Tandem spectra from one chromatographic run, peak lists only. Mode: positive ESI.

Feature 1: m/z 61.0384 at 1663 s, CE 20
"40.721","24" "41.767","24" "43.985","100"

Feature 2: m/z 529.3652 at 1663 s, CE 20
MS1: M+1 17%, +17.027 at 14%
"50.003","20" "68.064","20" "70.028","20" "220.859","20" "222.120","20" "267.888","20" "284.075","20" "291.229","100" "359.204","98" "435.834","89"

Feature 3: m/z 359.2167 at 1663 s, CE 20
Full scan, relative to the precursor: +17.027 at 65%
"62.084","18" "165.936","48" "188.177","18" "200.013","98" "200.882","100" "249.244","18" "299.272","18" "348.293","18"

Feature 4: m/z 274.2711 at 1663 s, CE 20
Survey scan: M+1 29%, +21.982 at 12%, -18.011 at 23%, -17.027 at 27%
"59.031","64" "66.913","64" "80.053","64" "175.202","64" "193.218","64" "197.944","64" "218.015","100" "225.969","64" "227.021","64" "261.241","64"

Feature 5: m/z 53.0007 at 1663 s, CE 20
"41.420","100" "41.753","100" "45.788","100"

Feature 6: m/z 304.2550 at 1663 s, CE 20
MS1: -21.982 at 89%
"41.039","100" "43.021","72" "43.063","23" "62.028","23" "81.926","23" "244.056","23" "246.120","23" "276.293","23" "279.873","23" "292.959","23"

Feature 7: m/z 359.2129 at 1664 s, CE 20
"45.033","55" "73.031","74" "98.133","17" "122.126","17" "144.886","17" "190.912","83" "230.805","17" "237.888","17" "262.818","98" "359.210","100"

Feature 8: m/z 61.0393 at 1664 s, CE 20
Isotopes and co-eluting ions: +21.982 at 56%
"48.296","100" "54.263","100"

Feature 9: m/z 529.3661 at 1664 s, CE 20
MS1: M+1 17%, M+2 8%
"73.027","100" "80.945","66" "221.228","14" "227.972","14" "255.200","14" "320.946","39" "359.199","56" "389.371","14" "434.765","14" "463.182","14"

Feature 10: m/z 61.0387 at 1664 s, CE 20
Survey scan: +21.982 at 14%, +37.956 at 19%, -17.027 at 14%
"43.983","100"

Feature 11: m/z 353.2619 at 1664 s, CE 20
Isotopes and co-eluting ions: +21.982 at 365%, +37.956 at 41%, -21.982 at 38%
"71.942","13" "73.027","74" "87.000","13" "96.049","13" "110.058","13" "145.068","13" "151.877","14" "168.026","46" "250.906","100" "277.166","13"

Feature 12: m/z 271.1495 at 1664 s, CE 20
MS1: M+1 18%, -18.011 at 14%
"44.048","28" "45.035","81" "90.901","81" "113.114","14" "153.949","14" "164.967","100" "166.994","36" "255.250","52"

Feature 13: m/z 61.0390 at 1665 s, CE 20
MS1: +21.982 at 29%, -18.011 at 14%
"50.059","100" "56.232","100"

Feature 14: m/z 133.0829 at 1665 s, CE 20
"40.080","100" "40.778","100" "45.292","100" "53.129","100" "57.570","100" "72.002","100" "73.889","100" "85.840","100" "90.474","100" "91.977","100"

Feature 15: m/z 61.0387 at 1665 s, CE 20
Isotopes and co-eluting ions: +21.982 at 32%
"42.536","100" "50.898","100"

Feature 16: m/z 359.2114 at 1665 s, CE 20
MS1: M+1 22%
"42.978","22" "65.916","22" "65.949","22" "82.000","22" "83.025","100" "150.001","22" "204.117","22" "207.196","22" "262.890","90" "315.132","73"

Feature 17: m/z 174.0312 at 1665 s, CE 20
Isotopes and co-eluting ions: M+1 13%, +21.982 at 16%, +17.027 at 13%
"53.068","24" "71.951","82" "72.955","24" "106.988","100" "109.138","24" "128.146","24"

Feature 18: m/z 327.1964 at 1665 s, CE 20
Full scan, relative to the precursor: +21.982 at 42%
"45.033","77" "76.080","16" "82.915","16" "110.945","16" "111.079","79" "120.962","16" "148.061","100" "156.020","71" "162.061","16" "198.776","18"

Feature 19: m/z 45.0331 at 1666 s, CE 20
"44.979","100"

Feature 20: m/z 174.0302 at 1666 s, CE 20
"40.987","100" "45.837","24" "54.522","24" "57.327","24" "60.431","24" "70.434","24" "92.027","24" "96.607","24" "142.355","24" "147.352","24"

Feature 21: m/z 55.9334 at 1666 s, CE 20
"45.974","35" "48.016","35" "55.932","100"

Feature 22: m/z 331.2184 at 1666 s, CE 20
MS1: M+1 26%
"45.033","38" "57.068","84" "118.077","43" "150.913","33" "151.916","34" "160.906","38" "209.944","43" "245.960","43" "266.896","50" "331.220","100"

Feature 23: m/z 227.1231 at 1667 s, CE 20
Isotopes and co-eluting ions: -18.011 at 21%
"57.071","100" "129.916","100" "149.893","16" "166.957","69" "173.010","16" "200.805","16"

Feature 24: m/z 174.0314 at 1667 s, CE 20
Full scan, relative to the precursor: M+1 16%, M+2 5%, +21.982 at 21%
"61.075","32" "63.000","96" "73.939","100" "79.990","32"

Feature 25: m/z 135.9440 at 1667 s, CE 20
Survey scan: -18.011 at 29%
"58.569","100" "62.847","100" "107.215","100" "113.596","100" "121.284","100" "124.023","100" "127.105","100"

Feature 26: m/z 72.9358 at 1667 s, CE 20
"55.933","100" "59.080","6"

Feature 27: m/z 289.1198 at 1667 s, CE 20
"48.982","20" "71.077","20" "100.001","20" "145.875","20" "160.030","20" "175.117","100" "178.950","20" "289.122","84"

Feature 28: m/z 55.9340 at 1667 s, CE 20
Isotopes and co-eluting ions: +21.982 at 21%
"41.422","25" "44.796","25" "55.932","100"

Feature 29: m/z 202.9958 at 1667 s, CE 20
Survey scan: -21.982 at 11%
"40.971","74" "56.940","50" "86.073","12" "117.067","45" "176.054","100" "176.071","13" "198.196","12"

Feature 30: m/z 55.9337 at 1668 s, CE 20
"43.616","15" "45.661","15" "48.101","15" "55.933","100"

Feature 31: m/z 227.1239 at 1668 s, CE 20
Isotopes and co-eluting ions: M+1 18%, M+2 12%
"41.065","43" "104.885","43" "117.993","43" "122.102","43" "147.868","43" "150.128","43" "155.910","43" "174.122","43" "191.109","43" "208.054","100"

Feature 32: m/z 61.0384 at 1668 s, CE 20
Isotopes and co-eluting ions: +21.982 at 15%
"48.832","100" "56.056","100" "59.341","100"

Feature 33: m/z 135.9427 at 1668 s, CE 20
"51.051","100" "57.027","100" "68.333","100" "70.102","100" "76.124","100" "78.914","100" "94.640","100" "113.435","100"

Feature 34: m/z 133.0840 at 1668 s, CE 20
"70.903","100" "72.901","100" "73.903","100" "78.012","100" "84.864","100" "86.973","100"

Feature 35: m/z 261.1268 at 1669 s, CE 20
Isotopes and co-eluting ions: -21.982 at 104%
"41.963","12" "76.891","12" "152.861","12" "168.005","12" "190.137","12" "222.125","12" "223.923","12" "252.136","12" "261.123","100"

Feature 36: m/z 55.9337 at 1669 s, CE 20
"40.038","9" "48.611","9" "55.933","100"

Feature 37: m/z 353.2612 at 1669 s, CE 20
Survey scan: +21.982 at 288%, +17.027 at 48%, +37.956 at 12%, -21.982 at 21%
"57.069","100" "64.091","10" "122.057","10" "134.065","10" "137.049","10" "208.192","10" "211.823","10" "228.770","10" "293.946","15" "350.832","10"

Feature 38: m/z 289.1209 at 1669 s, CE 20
"56.914","17" "61.070","17" "71.085","100" "162.189","17" "193.999","77" "198.998","34" "201.824","17" "241.953","45" "277.755","17" "289.119","17"

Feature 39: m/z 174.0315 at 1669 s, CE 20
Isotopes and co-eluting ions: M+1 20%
"55.934","64" "71.972","100" "141.034","18"

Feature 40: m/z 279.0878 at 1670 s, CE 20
"43.029","86" "56.941","100" "56.964","67" "73.008","48" "73.034","67" "135.944","93" "136.951","52" "158.969","74" "160.960","61" "183.035","54"

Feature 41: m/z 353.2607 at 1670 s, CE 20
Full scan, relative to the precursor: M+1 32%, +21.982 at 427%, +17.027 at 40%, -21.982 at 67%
"41.019","32" "113.972","32" "151.943","32" "173.923","32" "199.995","100" "223.152","32" "242.183","32" "250.098","32" "256.887","32" "262.019","32"

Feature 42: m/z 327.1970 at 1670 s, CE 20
"45.025","47" "45.033","100" "45.929","10" "53.938","61" "91.052","36" "96.892","10" "107.949","10" "110.152","10" "132.906","49" "157.031","53"

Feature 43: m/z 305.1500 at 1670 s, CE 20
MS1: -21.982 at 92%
"42.038","15" "71.034","15" "107.929","39" "114.959","100" "130.924","53" "141.957","66" "150.932","37" "181.925","51" "221.900","73" "263.897","54"

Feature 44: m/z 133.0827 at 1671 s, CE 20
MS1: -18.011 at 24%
"47.621","90" "55.604","90" "57.298","90" "60.431","90" "60.781","90" "61.649","90" "65.417","90" "73.245","90" "75.993","90" "103.844","100"

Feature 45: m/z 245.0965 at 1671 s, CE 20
"87.820","18" "109.786","18" "110.363","18" "119.693","18" "121.507","18" "126.444","18" "126.978","18" "130.376","18" "162.381","18" "168.939","100"

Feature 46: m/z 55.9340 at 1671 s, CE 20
"55.933","100"

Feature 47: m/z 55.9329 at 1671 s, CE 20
"49.837","24" "55.933","100"

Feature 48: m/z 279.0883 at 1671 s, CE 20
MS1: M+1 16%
"45.034","30" "55.933","19" "56.941","100" "67.053","22" "90.945","19" "117.932","24" "153.953","51" "158.971","52" "176.984","19" "263.242","23"

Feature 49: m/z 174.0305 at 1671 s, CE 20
"47.264","26" "63.000","100" "82.803","26" "85.665","26" "95.414","29" "106.737","26" "107.202","26" "110.099","26" "141.740","26" "154.609","26"

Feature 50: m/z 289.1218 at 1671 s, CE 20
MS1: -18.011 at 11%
"102.987","22" "111.950","22" "122.881","22" "157.121","22" "166.963","22" "168.978","100" "170.120","22" "185.057","22" "202.199","22" "265.096","22"

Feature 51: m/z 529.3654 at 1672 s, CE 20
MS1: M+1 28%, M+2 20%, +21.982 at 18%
"45.033","100" "65.074","9" "94.894","9" "108.990","9" "120.134","9" "166.092","28" "199.990","46" "355.768","32" "375.805","27" "441.310","32"

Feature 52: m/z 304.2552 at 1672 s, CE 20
"71.085","100" "77.049","18" "95.090","18" "97.947","18" "202.036","55" "212.001","18" "231.053","18" "233.100","18"

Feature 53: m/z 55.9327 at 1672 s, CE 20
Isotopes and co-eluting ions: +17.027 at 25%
"47.718","25" "55.934","100"

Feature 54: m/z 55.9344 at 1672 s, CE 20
"40.066","17" "43.245","17" "47.177","17" "48.484","17" "50.273","17" "55.933","100"

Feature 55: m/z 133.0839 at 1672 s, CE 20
"46.945","27" "60.986","100" "89.097","27" "92.984","27"

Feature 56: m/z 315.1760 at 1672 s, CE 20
"43.055","83" "71.928","55" "95.032","16" "164.132","16" "192.924","81" "201.931","79" "227.946","76" "256.258","100" "281.706","16" "287.731","16"

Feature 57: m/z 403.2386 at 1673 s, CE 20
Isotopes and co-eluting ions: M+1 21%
"46.064","44" "49.028","8" "49.959","8" "129.960","8" "142.006","8" "150.001","8" "185.108","8" "224.965","54" "226.844","12" "403.237","100"

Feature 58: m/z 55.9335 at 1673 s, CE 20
"41.753","12" "47.080","12" "47.599","12" "51.375","12" "55.933","100"

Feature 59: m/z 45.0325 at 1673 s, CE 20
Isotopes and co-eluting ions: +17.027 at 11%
"42.725","100"

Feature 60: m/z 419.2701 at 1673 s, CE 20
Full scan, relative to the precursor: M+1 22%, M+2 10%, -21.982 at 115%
"53.075","53" "115.097","94" "166.055","53" "176.207","53" "282.720","53" "313.296","100" "351.215","59" "400.723","53" "416.506","53"

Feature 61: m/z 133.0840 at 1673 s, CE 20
"50.442","82" "61.438","100" "68.669","82" "72.955","82" "76.157","91" "79.406","82" "86.924","82" "97.847","82"

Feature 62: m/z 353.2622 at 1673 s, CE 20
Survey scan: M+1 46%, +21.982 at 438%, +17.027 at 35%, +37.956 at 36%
"130.032","90" "147.119","90" "155.972","90" "196.179","90" "196.924","90" "269.243","100" "311.937","90"

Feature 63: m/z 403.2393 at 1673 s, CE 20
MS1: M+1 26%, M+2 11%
"70.060","11" "74.990","12" "76.080","11" "111.009","12" "138.170","11" "139.177","11" "143.972","11" "202.166","11" "219.984","11" "403.241","100"

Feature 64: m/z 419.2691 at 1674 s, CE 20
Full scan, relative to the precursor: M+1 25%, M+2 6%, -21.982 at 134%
"53.056","14" "61.004","14" "159.865","14" "206.861","14" "215.192","14" "261.744","14" "272.268","14" "274.931","14" "339.842","63" "419.272","100"

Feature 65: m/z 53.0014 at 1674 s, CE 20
"46.008","10" "53.001","100"

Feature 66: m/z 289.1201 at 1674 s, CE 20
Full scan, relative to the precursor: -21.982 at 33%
"94.093","17" "107.893","17" "124.967","48" "135.115","65" "140.143","17" "144.892","100" "147.108","94" "150.880","17" "231.079","87" "289.119","48"

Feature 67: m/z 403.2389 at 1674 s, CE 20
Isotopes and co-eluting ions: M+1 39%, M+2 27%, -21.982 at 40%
"45.041","16" "79.889","16" "80.892","16" "120.837","16" "144.954","16" "185.232","16" "216.090","16" "224.855","46" "234.901","39" "403.239","100"

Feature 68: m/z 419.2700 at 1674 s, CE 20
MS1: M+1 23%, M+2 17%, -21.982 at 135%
"47.940","28" "68.889","28" "74.022","28" "113.931","28" "199.092","100" "203.202","28" "312.293","78" "365.778","62" "371.930","94" "419.270","66"

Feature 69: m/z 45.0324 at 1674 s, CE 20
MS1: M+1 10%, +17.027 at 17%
"40.463","100"

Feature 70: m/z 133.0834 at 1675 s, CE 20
"46.205","100" "50.442","100" "56.379","100" "74.252","100" "75.286","100"

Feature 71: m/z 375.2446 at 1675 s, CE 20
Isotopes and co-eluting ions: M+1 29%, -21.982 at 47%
"63.890","3" "100.064","3" "132.843","3" "156.841","3" "160.926","3" "185.040","3" "208.887","3" "257.115","11" "304.361","13" "375.247","100"

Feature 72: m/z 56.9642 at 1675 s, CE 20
"41.981","19" "42.768","19" "54.189","19" "56.966","100"

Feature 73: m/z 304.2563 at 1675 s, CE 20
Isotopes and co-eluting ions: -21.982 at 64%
"72.045","21" "197.968","24" "208.950","100" "214.886","81" "218.072","21" "295.029","21"

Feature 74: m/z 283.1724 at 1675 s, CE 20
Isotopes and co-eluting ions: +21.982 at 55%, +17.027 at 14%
"45.033","100" "67.053","30" "126.953","7" "165.812","7" "173.000","7" "200.954","33" "222.143","7" "265.245","17"

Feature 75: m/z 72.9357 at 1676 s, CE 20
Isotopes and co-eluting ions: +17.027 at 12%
"40.485","100" "46.873","100"

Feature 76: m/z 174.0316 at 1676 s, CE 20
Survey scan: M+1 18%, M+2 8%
"43.187","100" "63.392","100" "76.300","100" "141.037","100" "152.304","100" "154.344","100"

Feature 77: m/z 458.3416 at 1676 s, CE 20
"57.070","100" "153.069","17" "175.045","44" "249.083","19" "252.843","57" "295.116","76" "315.172","54" "318.091","17" "347.355","17" "380.178","17"

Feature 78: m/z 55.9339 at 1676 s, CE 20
"45.914","100" "54.192","90"

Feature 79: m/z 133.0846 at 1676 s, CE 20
"46.427","100" "59.855","100" "70.554","100" "96.756","100" "103.559","100" "125.630","100"

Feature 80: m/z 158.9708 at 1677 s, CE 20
"48.621","26" "50.059","26" "55.567","26" "56.942","71" "56.963","100" "61.474","26" "62.252","26" "73.484","26" "76.069","26" "96.607","26"

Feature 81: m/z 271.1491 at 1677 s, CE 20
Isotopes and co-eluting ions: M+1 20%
"45.033","100" "53.037","89" "62.084","14" "132.902","98" "151.939","65" "168.919","84" "171.165","14" "179.914","67" "226.248","67" "254.242","75"

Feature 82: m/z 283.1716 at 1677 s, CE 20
"41.038","71" "47.151","14" "53.038","92" "55.051","72" "58.075","100" "73.027","55" "107.081","91" "119.072","60" "139.147","88" "229.215","52"

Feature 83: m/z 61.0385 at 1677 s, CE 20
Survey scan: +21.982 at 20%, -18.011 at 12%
"40.146","14" "43.983","100" "54.560","14" "57.582","14"

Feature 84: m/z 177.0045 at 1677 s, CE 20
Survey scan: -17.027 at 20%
"48.344","100" "51.384","100" "52.617","100" "62.816","100" "74.379","100" "78.337","100" "79.765","100" "84.566","100" "95.020","100" "99.483","100"

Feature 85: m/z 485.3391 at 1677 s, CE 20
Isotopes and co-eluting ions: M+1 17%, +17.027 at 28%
"45.033","100" "73.903","12" "93.069","59" "247.202","28" "291.229","36" "294.861","12" "310.340","12" "311.870","27" "334.181","53" "358.320","12"

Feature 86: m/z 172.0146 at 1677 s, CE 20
"50.666","100" "53.125","100" "55.706","100" "68.558","100" "106.538","100" "131.264","100" "135.248","100" "135.790","100" "143.904","100"

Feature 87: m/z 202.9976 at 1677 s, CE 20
"96.098","100" "115.156","90" "119.899","90" "139.890","90"

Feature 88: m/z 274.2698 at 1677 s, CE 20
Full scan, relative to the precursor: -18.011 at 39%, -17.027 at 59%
"158.934","27" "198.993","76" "234.088","22" "242.252","22" "274.269","100"

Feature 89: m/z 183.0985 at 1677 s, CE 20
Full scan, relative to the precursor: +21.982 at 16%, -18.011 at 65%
"43.460","100" "48.637","100" "59.002","100" "100.439","100" "111.051","100" "120.689","100" "128.064","100" "129.387","100" "164.386","100"

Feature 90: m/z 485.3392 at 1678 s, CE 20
"45.033","100" "85.015","4" "109.945","4" "111.125","4" "121.062","19" "382.858","13" "389.864","8" "399.947","14" "446.323","9" "485.338","4"

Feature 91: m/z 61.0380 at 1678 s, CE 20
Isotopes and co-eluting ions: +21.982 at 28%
"43.088","100" "46.624","100" "54.152","100"

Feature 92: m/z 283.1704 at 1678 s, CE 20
"45.033","100" "55.053","48" "57.070","61" "69.070","55" "97.099","34" "121.100","30" "123.115","34" "137.941","19" "177.107","22" "196.954","25"

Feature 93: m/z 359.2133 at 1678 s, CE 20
"60.911","17" "95.012","100" "126.147","17" "137.132","89" "141.142","17" "170.787","17" "223.979","17" "240.899","76" "248.000","81" "359.216","74"

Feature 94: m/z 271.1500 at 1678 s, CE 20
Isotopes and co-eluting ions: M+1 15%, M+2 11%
"71.086","91" "84.875","20" "108.995","100" "138.962","93" "223.093","20"

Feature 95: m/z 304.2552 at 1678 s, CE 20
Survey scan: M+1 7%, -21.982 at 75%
"52.051","17" "86.035","57" "111.957","74" "118.907","55" "125.942","66" "176.978","64" "184.896","66" "185.125","40" "185.908","100" "239.824","19"

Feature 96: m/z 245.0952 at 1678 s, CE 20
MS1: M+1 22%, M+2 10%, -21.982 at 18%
"58.063","100" "92.064","26" "130.951","26" "182.806","26" "222.776","26" "243.231","26" "245.098","94"

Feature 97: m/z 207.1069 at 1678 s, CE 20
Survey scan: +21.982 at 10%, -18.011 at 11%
"62.043","19" "69.017","100" "95.992","19" "132.002","77" "132.915","19"

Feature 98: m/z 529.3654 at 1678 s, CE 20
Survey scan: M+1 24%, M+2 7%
"45.033","100" "133.086","34" "192.223","5" "256.890","5" "260.043","5" "273.213","23" "275.009","5" "295.137","5" "295.742","5" "316.179","29"

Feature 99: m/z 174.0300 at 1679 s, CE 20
"59.047","100" "72.998","19" "123.073","19" "133.075","19"

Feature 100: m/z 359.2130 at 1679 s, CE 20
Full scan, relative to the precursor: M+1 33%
"117.993","21" "132.900","81" "151.065","21" "177.076","21" "189.975","93" "198.763","21" "200.889","100" "210.916","71" "255.049","95" "359.216","36"

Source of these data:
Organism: Homo sapiens
Acquired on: Bruker TIMS tof MS
Extract: untreated raw urine
Material: urine
Sample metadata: sample source: Urine; factor: Metabolite peak Area
Study: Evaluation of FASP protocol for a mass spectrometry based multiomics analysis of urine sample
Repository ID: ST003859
